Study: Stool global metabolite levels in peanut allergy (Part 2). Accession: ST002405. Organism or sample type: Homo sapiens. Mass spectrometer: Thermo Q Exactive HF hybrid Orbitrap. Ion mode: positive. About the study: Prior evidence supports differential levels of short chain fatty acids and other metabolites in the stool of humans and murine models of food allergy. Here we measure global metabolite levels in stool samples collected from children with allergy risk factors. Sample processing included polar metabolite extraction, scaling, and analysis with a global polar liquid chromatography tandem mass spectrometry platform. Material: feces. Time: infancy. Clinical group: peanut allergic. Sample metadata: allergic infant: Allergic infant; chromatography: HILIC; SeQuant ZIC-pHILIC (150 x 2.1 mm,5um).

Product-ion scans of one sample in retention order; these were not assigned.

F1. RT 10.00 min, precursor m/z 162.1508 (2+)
peak_mz = 57.034; 58.066; 59.074; 60.082; 85.029; 102.092; 103.039
rel_int = 129; 82; 63; 945; 536; 437; 1000

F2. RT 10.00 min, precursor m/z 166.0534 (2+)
peak_mz = 56.050; 74.024; 74.061; 75.027; 102.056; 120.081; 149.027; 166.053
rel_int = 322; 1000; 24; 268; 177; 29; 187; 283

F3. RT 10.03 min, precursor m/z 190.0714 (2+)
peak_mz = 55.055; 56.050; 57.034; 58.066; 59.050; 70.066; 82.066; 83.050; 84.045; 90.056; 98.097; 100.076; 101.060; 126.055; 126.092; 130.050; 144.066; 144.102; 154.086; 172.060; 172.097; 190.071
rel_int = 385; 47; 45; 34; 89; 54; 45; 94; 198; 328; 302; 37; 699; 119; 1000; 364; 291; 659; 117; 26; 47; 120

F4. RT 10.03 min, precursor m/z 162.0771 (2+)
peak_mz = 57.034; 58.066; 59.074; 60.082; 85.029; 102.092; 103.040
rel_int = 132; 69; 58; 911; 584; 467; 1000

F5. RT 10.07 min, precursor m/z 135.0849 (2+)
peak_mz = 54.127; 70.066; 71.069; 71.425; 71.604; 73.066; 74.024; 74.542; 75.028; 77.789; 77.832; 77.843; 77.894; 85.041; 85.047; 85.069; 85.126; 85.187; 85.298; 88.076; 89.080; 93.390; 93.572; 100.048; 107.879; 117.074; 132.048; 135.085
rel_int = 49; 45; 281; 41; 42; 311; 1000; 42; 648; 41; 39; 46; 38; 40; 62; 41; 46; 44; 44; 49; 423; 58; 37; 61; 56; 365; 41; 303

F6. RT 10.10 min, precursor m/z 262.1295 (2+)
peak_mz = 55.019; 57.034; 60.082; 73.029; 85.029; 101.024; 103.039; 144.102; 203.055; 262.129
rel_int = 10; 24; 103; 18; 480; 23; 25; 26; 67; 1000

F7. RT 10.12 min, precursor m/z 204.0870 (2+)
peak_mz = 56.050; 57.034; 68.050; 69.034; 70.066; 84.045; 85.029; 86.061; 96.045; 98.061; 102.056; 103.040; 112.076; 114.055; 126.055; 130.050; 138.055; 140.071; 144.066; 148.061; 158.081; 168.066; 186.074; 187.071; 204.087
rel_int = 30; 28; 25; 9; 133; 88; 56; 38; 37; 21; 36; 79; 26; 153; 77; 30; 186; 77; 52; 8; 341; 39; 58; 30; 1000

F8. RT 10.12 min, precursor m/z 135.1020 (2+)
peak_mz = 65.741; 71.069; 73.066; 74.024; 74.377; 75.028; 77.574; 77.618; 77.664; 77.771; 81.056; 81.157; 81.273; 84.934; 85.004; 88.750; 89.060; 89.080; 107.884; 117.074; 119.904; 131.954
rel_int = 33; 280; 287; 1000; 39; 708; 38; 42; 36; 42; 45; 42; 36; 43; 55; 38; 47; 343; 43; 326; 36; 40

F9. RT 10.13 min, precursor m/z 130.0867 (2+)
peak_mz = 67.055; 74.025; 74.097; 84.045; 84.082; 130.086
rel_int = 86; 39; 49; 45; 1000; 291

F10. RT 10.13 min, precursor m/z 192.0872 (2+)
peak_mz = 56.050; 71.920; 71.926; 75.016; 78.166; 78.209; 78.295; 78.354; 81.719; 81.835; 81.842; 82.066; 84.045; 85.029; 98.078; 98.405; 100.076; 128.071; 138.559; 145.100; 146.062; 146.081; 151.792; 152.810; 152.825; 156.066; 174.075; 192.087
rel_int = 30; 21; 23; 28; 25; 26; 31; 25; 25; 22; 31; 207; 293; 34; 35; 22; 109; 391; 23; 36; 185; 1000; 22; 28; 32; 451; 135; 946

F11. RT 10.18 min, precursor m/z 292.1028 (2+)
peak_mz = 60.045; 65.039; 67.055; 68.050; 80.050; 94.066; 95.050; 96.045; 120.045; 121.029; 122.060; 150.055; 151.039; 166.050; 167.034; 172.061; 178.050; 179.034; 182.045; 184.061; 196.060; 197.045; 214.072; 215.055; 232.082; 238.070; 256.082; 274.092
rel_int = 179; 124; 67; 61; 87; 71; 62; 99; 63; 657; 60; 74; 136; 111; 697; 91; 75; 218; 60; 74; 131; 470; 117; 141; 93; 58; 183; 1000

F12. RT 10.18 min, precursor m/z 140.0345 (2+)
peak_mz = 77.638; 77.648; 77.671; 77.700; 77.715; 77.720; 77.746; 81.189; 81.195; 81.211; 84.853; 84.925; 84.948; 93.125; 94.029; 97.812; 102.717; 107.875; 112.040; 140.034
rel_int = 18; 15; 17; 22; 15; 18; 15; 15; 20; 18; 26; 15; 24; 19; 16; 19; 17; 19; 708; 1000

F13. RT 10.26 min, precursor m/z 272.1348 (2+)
peak_mz = 57.034; 61.029; 69.034; 73.029; 75.045; 78.439; 78.534; 82.025; 82.063; 85.029; 85.797; 85.831; 91.040; 93.055; 97.029; 127.039; 145.050; 163.060; 255.107
rel_int = 166; 313; 31; 103; 202; 21; 21; 23; 20; 378; 20; 23; 425; 1000; 168; 237; 391; 898; 231

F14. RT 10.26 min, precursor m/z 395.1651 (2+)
peak_mz = 58.066; 60.045; 68.050; 96.045; 104.071; 121.029; 167.034; 172.062; 179.035; 196.061; 197.045; 214.071; 215.055; 256.081; 274.092; 292.103
rel_int = 109; 44; 23; 38; 107; 165; 172; 22; 63; 30; 125; 39; 40; 41; 1000; 232

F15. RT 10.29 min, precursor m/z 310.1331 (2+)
peak_mz = 60.045; 65.039; 67.055; 68.050; 84.045; 96.045; 103.039; 112.040; 121.029; 126.055; 130.050; 150.055; 151.039; 154.050; 166.050; 167.034; 172.060; 179.034; 196.060; 197.045; 214.071; 215.055; 232.082; 250.093; 256.082; 274.092; 275.096; 292.103
rel_int = 101; 47; 41; 70; 67; 46; 51; 81; 259; 41; 44; 39; 47; 77; 45; 306; 93; 113; 76; 194; 89; 72; 110; 55; 92; 1000; 130; 310

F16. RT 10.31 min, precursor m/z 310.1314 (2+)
peak_mz = 60.045; 65.039; 68.050; 80.050; 84.045; 96.045; 103.040; 112.040; 121.029; 130.050; 136.039; 151.039; 154.050; 166.050; 167.034; 172.060; 178.050; 179.034; 196.061; 197.045; 214.071; 215.055; 232.082; 250.092; 256.082; 274.092; 275.095; 292.103
rel_int = 113; 48; 73; 51; 76; 50; 52; 73; 259; 53; 49; 55; 75; 52; 310; 103; 44; 112; 90; 229; 80; 59; 120; 55; 96; 1000; 60; 327

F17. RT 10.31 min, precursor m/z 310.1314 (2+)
peak_mz = 60.045; 65.040; 67.055; 68.050; 80.050; 84.045; 96.045; 103.040; 112.040; 121.029; 126.055; 130.050; 136.039; 154.050; 166.050; 167.034; 172.061; 179.034; 196.061; 197.045; 214.071; 215.055; 232.082; 250.092; 256.082; 274.092; 275.094; 292.103
rel_int = 101; 49; 40; 67; 40; 69; 48; 52; 61; 246; 37; 47; 41; 58; 39; 269; 68; 92; 68; 185; 66; 78; 98; 53; 90; 1000; 68; 323

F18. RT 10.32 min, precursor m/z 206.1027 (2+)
peak_mz = 56.050; 60.045; 62.061; 69.034; 70.066; 74.061; 77.945; 85.030; 85.170; 85.194; 86.061; 87.045; 97.030; 98.060; 103.039; 104.071; 107.873; 120.066; 121.777; 126.056; 128.071; 142.086; 146.081; 158.081; 170.082; 181.311; 188.092; 206.103
rel_int = 25; 20; 23; 27; 18; 75; 15; 26; 15; 16; 187; 150; 17; 99; 15; 92; 18; 28; 16; 20; 95; 23; 130; 79; 97; 16; 184; 1000

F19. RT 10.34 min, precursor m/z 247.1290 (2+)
peak_mz = 55.055; 56.051; 72.082; 81.034; 84.045; 84.082; 87.056; 118.087; 122.061; 124.087; 130.050; 147.113; 148.061; 148.117; 165.067; 167.082; 183.113; 194.045; 211.072; 229.083; 229.119; 247.129
rel_int = 168; 26; 1000; 23; 105; 39; 35; 25; 23; 53; 24; 31; 391; 31; 26; 30; 76; 62; 97; 35; 69; 258

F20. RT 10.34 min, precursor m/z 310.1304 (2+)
peak_mz = 60.045; 65.039; 68.050; 81.034; 84.045; 95.050; 96.045; 103.039; 112.040; 121.029; 130.050; 136.039; 151.039; 154.050; 166.050; 167.034; 172.060; 179.034; 196.061; 197.045; 214.071; 215.055; 232.082; 250.092; 256.082; 274.092; 275.096; 292.103
rel_int = 105; 40; 72; 39; 66; 42; 47; 40; 54; 235; 57; 38; 48; 70; 39; 289; 80; 95; 88; 173; 67; 73; 97; 56; 88; 1000; 38; 312

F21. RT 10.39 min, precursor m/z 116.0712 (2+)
peak_mz = 70.066; 74.024; 116.071
rel_int = 1000; 32; 332

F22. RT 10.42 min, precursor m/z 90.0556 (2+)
peak_mz = 58.298; 64.414; 68.618; 71.507; 72.082; 74.508; 74.578; 74.583; 74.654; 77.832; 77.838; 77.843; 77.857; 77.862; 77.900; 77.932; 77.941; 81.348; 81.355; 85.068; 85.096; 86.360; 90.056; 93.388; 96.222; 98.000; 106.764; 108.384
rel_int = 42; 56; 42; 48; 376; 41; 45; 64; 41; 38; 39; 46; 74; 54; 41; 47; 49; 40; 59; 49; 70; 64; 1000; 57; 44; 57; 38; 42

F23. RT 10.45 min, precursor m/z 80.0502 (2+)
peak_mz = 53.039; 80.050
rel_int = 15; 1000

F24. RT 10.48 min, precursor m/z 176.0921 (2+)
peak_mz = 68.050; 69.034; 70.066; 72.140; 77.936; 78.493; 78.551; 82.112; 82.186; 84.082; 85.851; 85.885; 86.354; 87.045; 89.908; 90.056; 94.066; 98.061; 107.869; 107.876; 112.076; 114.055; 116.071; 130.086; 132.561; 140.071; 158.081; 176.092
rel_int = 17; 19; 201; 15; 16; 15; 17; 25; 18; 60; 20; 19; 17; 390; 17; 95; 23; 401; 16; 15; 57; 18; 353; 51; 17; 225; 105; 1000

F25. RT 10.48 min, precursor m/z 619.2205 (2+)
peak_mz = 60.045; 65.040; 68.050; 80.050; 84.045; 96.045; 121.029; 122.061; 154.051; 167.034; 172.061; 179.034; 197.044; 214.072; 215.055; 232.082; 256.082; 274.092; 292.103; 310.113
rel_int = 43; 24; 29; 28; 30; 31; 122; 22; 21; 97; 24; 37; 58; 21; 29; 40; 47; 430; 210; 1000

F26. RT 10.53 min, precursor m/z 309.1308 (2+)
peak_mz = 60.045; 65.040; 75.045; 82.000; 94.066; 96.045; 121.029; 151.039; 167.034; 178.050; 179.034; 196.060; 197.045; 214.071; 215.055; 256.082; 274.092; 292.103; 300.367
rel_int = 62; 25; 23; 21; 22; 24; 197; 21; 206; 25; 55; 22; 133; 28; 47; 84; 1000; 99; 40

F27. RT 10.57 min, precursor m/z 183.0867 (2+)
peak_mz = 53.039; 55.019; 55.055; 57.034; 61.029; 69.034; 71.050; 73.029; 74.632; 77.804; 77.825; 77.838; 81.034; 83.050; 85.029; 85.115; 86.358; 87.045; 91.040; 98.985; 99.045; 103.040; 107.872; 111.045; 121.781; 129.055; 147.065; 165.076
rel_int = 44; 167; 60; 323; 104; 580; 55; 57; 34; 40; 32; 34; 250; 358; 278; 35; 34; 36; 60; 37; 456; 193; 41; 401; 46; 1000; 144; 120

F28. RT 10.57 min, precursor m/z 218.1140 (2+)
peak_mz = 58.931; 70.066; 71.037; 77.782; 77.787; 77.793; 77.826; 77.936; 84.896; 84.943; 85.019; 86.353; 88.040; 88.076; 88.876; 90.056; 93.281; 96.216; 100.076; 107.872; 112.076; 131.703; 132.077; 138.103; 176.092; 200.104; 201.088; 218.114
rel_int = 6; 6; 10; 7; 7; 5; 5; 6; 7; 5; 6; 7; 129; 5; 5; 43; 5; 6; 9; 6; 6; 5; 24; 17; 24; 44; 6; 1000

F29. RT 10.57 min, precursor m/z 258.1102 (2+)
peak_mz = 60.082; 86.097; 98.985; 104.107; 125.000; 183.077; 184.073; 258.109
rel_int = 57; 120; 61; 1000; 117; 38; 59; 433

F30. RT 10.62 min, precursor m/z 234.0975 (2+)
peak_mz = 56.050; 58.066; 69.034; 72.081; 74.061; 81.035; 84.045; 85.029; 86.061; 87.032; 90.056; 97.029; 99.045; 102.055; 112.040; 122.060; 127.039; 143.058; 152.071; 156.066; 161.068; 168.065; 170.081; 188.092; 198.075; 206.103; 216.087; 234.097
rel_int = 155; 53; 56; 43; 87; 23; 55; 45; 46; 51; 266; 170; 26; 280; 85; 42; 75; 103; 47; 22; 40; 146; 114; 309; 22; 43; 1000; 917

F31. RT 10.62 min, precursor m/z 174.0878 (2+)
peak_mz = 60.057; 68.050; 70.066; 71.050; 86.061; 88.076; 114.055; 174.088
rel_int = 59; 72; 511; 92; 26; 20; 1000; 485

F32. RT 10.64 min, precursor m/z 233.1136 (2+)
peak_mz = 55.055; 58.066; 72.082; 84.045; 104.071; 130.050; 134.044; 170.081; 216.087; 233.113
rel_int = 113; 122; 1000; 118; 256; 62; 21; 53; 61; 189

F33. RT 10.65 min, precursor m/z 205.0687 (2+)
peak_mz = 54.126; 56.050; 74.025; 77.805; 77.841; 77.846; 77.856; 77.944; 77.957; 81.271; 81.309; 81.337; 82.066; 84.082; 85.063; 85.110; 85.272; 85.288; 86.363; 128.071; 132.067; 141.103; 142.087; 170.081; 181.995; 184.485; 187.108; 205.068
rel_int = 11; 37; 14; 13; 15; 11; 12; 15; 13; 11; 11; 15; 65; 32; 11; 11; 11; 11; 14; 70; 12; 73; 22; 21; 12; 13; 170; 1000

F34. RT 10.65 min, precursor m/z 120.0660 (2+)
peak_mz = 56.050; 74.061; 77.686; 81.140; 84.884; 88.876; 93.144; 102.056; 120.066
rel_int = 501; 1000; 23; 25; 21; 25; 21; 250; 110

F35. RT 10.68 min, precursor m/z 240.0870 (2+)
peak_mz = 55.055; 59.050; 83.050; 101.060; 112.040; 140.034; 240.086
rel_int = 135; 32; 32; 199; 279; 1000; 153

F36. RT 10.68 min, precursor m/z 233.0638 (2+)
peak_mz = 55.055; 58.066; 72.082; 84.045; 104.071; 130.050; 170.082; 216.086; 233.063
rel_int = 125; 47; 1000; 67; 89; 30; 24; 21; 466

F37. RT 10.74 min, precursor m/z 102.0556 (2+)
peak_mz = 56.050; 57.035; 84.045; 102.055
rel_int = 1000; 22; 80; 143

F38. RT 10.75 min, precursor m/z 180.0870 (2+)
peak_mz = 56.050; 56.966; 57.035; 60.045; 69.034; 70.066; 72.045; 72.073; 75.171; 77.937; 78.466; 78.472; 78.489; 81.996; 84.045; 85.029; 94.154; 96.045; 97.029; 97.992; 98.061; 114.055; 126.055; 134.082; 144.066; 153.702; 162.076; 180.086
rel_int = 28; 84; 25; 229; 32; 42; 231; 29; 31; 26; 24; 43; 27; 29; 555; 105; 26; 86; 37; 26; 123; 86; 120; 82; 239; 33; 1000; 207

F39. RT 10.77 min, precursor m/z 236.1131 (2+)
peak_mz = 69.034; 70.066; 86.061; 86.097; 87.045; 87.100; 97.029; 98.061; 104.071; 164.071; 182.081; 200.092; 218.103; 236.113
rel_int = 42; 42; 94; 196; 84; 86; 63; 59; 30; 34; 132; 190; 1000; 300

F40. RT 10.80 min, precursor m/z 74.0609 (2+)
peak_mz = 56.050; 57.034; 74.061
rel_int = 913; 374; 1000

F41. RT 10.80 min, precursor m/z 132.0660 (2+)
peak_mz = 58.066; 68.050; 72.045; 77.940; 80.988; 85.029; 86.061; 86.097; 86.359; 90.056; 107.873; 132.066
rel_int = 81; 334; 59; 25; 21; 26; 1000; 325; 24; 121; 20; 576

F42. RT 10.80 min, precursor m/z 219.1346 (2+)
peak_mz = 56.050; 75.009; 78.304; 78.415; 84.081; 86.358; 89.673; 101.108; 129.103; 130.087; 147.113; 152.804; 156.102; 159.057; 201.124; 202.107; 216.562; 219.136
rel_int = 61; 22; 28; 21; 1000; 20; 22; 29; 657; 147; 264; 22; 36; 22; 109; 67; 20; 671

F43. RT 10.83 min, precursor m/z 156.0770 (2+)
peak_mz = 56.050; 82.053; 83.061; 93.045; 95.061; 110.072; 156.077
rel_int = 23; 48; 154; 96; 60; 1000; 358

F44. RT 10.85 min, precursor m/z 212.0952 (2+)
peak_mz = 58.066; 59.050; 70.066; 72.082; 88.076; 90.092; 109.029; 123.011; 168.069; 212.095
rel_int = 56; 12; 6; 47; 16; 26; 9; 33; 14; 1000

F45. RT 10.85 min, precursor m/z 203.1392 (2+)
peak_mz = 56.050; 67.055; 83.074; 84.081; 86.097; 97.089; 112.076; 130.086; 139.123; 140.107; 185.128; 186.113; 203.139
rel_int = 64; 40; 24; 1000; 21; 21; 46; 580; 22; 504; 70; 291; 528

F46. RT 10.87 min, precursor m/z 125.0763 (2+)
peak_mz = 60.057; 78.068; 89.056; 107.066; 125.077
rel_int = 680; 1000; 35; 284; 97

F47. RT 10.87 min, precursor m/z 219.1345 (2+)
peak_mz = 56.050; 67.055; 84.082; 129.103; 130.086; 139.087; 147.113; 156.102; 201.124; 202.108; 219.134
rel_int = 55; 42; 1000; 613; 169; 30; 271; 59; 88; 66; 696

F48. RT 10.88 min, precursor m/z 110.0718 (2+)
peak_mz = 56.050; 58.934; 77.940; 81.045; 82.053; 83.061; 93.045; 96.224; 110.072
rel_int = 104; 12; 12; 54; 18; 504; 371; 13; 1000

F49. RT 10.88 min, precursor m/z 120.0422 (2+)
peak_mz = 56.050; 57.034; 74.061; 84.045; 102.055
rel_int = 590; 45; 1000; 48; 266

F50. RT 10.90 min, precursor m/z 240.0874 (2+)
peak_mz = 55.055; 59.050; 83.050; 101.060; 112.040; 140.034; 240.087
rel_int = 138; 21; 21; 165; 260; 1000; 162

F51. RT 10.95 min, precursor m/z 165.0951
peak_mz = 60.057; 74.024; 75.028; 83.069; 84.053; 88.061; 89.069; 100.056; 101.080; 102.064; 102.072; 118.080; 119.090; 129.074; 147.085
rel_int = 27; 44; 24; 61; 41; 49; 175; 116; 74; 33; 67; 1000; 54; 37; 27
